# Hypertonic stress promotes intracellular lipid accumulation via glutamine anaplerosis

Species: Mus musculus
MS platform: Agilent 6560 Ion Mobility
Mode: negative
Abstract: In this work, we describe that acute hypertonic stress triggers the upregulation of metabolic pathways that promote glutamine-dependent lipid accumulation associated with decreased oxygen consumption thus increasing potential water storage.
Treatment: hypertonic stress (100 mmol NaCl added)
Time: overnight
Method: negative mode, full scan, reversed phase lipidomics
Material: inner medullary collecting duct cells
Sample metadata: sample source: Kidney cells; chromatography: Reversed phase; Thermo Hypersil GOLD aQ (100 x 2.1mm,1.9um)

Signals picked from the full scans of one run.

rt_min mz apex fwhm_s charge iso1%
15.02 244.995 1.0e4 28 - -
15.02 242.988 1.0e4 14 - -
15.02 297.002 1.0e4 26 - -
15.02 429.015 9.9e3 45 - -
15.02 425.012 9.4e3 16 - -
15.02 292.999 9.0e3 18 - -
15.02 409.011 8.9e3 27 - -
15.02 915.059 8.3e3 33 - -
15.02 975.065 8.3e3 17 - -
15.02 285.206 8.3e3 11 - -
15.04 286.998 1.3e4 47 - -
15.04 361.008 1.1e4 44 - -
15.04 531.016 1.1e4 36 - -
15.04 336.999 1.1e4 27 - -
15.04 883.056 1.0e4 40 - -
15.04 477.020 1.0e4 69 - -
15.04 419.014 1.0e4 64 - -
15.04 757.045 1.0e4 20 - -
15.04 427.015 1.0e4 17 - -
15.04 837.051 9.7e3 64 - -
15.04 274.999 9.6e3 20 - -
15.04 407.011 9.2e3 58 - -
15.04 295.000 8.9e3 12 - -
15.04 935.061 8.2e3 32 - -
15.05 393.009 1.0e4 29 - -
15.05 285.000 1.0e4 9 - -
15.05 329.005 1.0e4 24 - -
15.05 209.003 9.9e3 15 - -
15.05 264.991 9.4e3 23 - -
15.05 224.998 9.1e3 23 - -
15.05 937.061 7.9e3 26 - -
15.07 770.607 2.4e4 13 - -
15.07 176.998 1.1e4 8 - -
15.07 557.022 1.1e4 8 - -
15.09 836.623 1.2e4 18 - -
15.10 1566.237 2.1e4 8 1 92
15.10 395.011 1.0e4 10 - -
15.12 808.612 1.6e4 28 1 78
15.12 677.633 1.6e4 13 - -
15.12 771.612 1.2e4 9 - -
15.14 1618.273 2.4e4 8 1 100
15.14 676.625 2.1e4 7 - -
15.14 624.593 1.6e4 6 - -
15.15 889.826 1.3e4 135 1 65
15.15 954.637 1.2e4 18 - -
15.17 1635.276 1.8e4 9 1 50
15.17 691.687 1.7e4 9 1 42
15.17 1660.292 1.5e4 10 1 97
15.19 928.628 2.2e4 16 1 59
15.19 874.667 2.2e4 7 1 56
15.20 835.760 7.8e3 7 - -
15.22 1579.268 1.1e4 8 1 90
15.22 813.617 7.6e3 7 - -
15.24 1647.320 2.1e4 11 1 87
15.24 861.787 1.8e4 77 - -
15.24 728.641 1.7e4 6 1 55
15.24 535.546 1.3e4 23 - -
15.25 817.767 1.2e4 34 - -
15.25 691.660 1.0e4 27 - -
15.25 993.649 8.3e3 10 - -
15.25 961.856 8.2e3 16 - -
15.27 848.650 2.4e4 19 1 63
15.27 771.637 2.2e4 14 1 47
15.27 773.738 1.8e4 24 1 56
15.27 812.617 1.5e4 12 - -
15.27 786.606 1.2e4 5 - -
15.27 963.856 9.6e3 19 - -
15.30 1595.279 1.7e4 9 1 101
15.30 1530.215 1.1e4 5 1 99
15.30 1556.233 8.7e3 6 1 101
15.32 850.601 1.7e4 7 1 56
15.32 1515.186 1.0e4 4 - -
15.34 1189.765 1.5e4 37 1 76
15.35 709.610 2.1e4 10 1 60
15.35 1404.209 1.8e4 6 1 104
15.35 682.591 1.8e4 8 - -
15.35 1479.279 1.5e4 6 1 100
15.35 1505.293 9.8e3 5 1 101
15.37 718.635 2.1e4 9 1 63
15.37 1378.188 1.3e4 4 - -
15.37 863.785 1.3e4 97 - -
15.37 734.710 1.2e4 19 - -
15.39 810.635 2.3e4 15 1 56
15.39 656.575 1.8e4 6 - -
15.39 1380.206 1.3e4 5 1 80
15.39 244.986 1.2e4 12 - -
15.39 457.018 8.3e3 9 - -
15.40 1572.277 2.0e4 13 1 56
15.40 241.007 1.2e4 66 - -
15.40 129.019 1.0e4 9 - -
15.40 321.005 9.1e3 9 - -
15.40 173.045 8.9e3 16 - -
15.42 869.670 2.0e4 7 - -
15.42 165.039 1.6e4 6 - -
15.42 1546.261 1.4e4 11 - -
15.42 313.078 1.3e4 4 - -
15.44 852.614 1.9e4 8 1 51
15.45 254.988 9.6e3 9 - -
15.47 849.784 1.2e4 63 - -
15.49 789.763 2.3e4 17 1 49
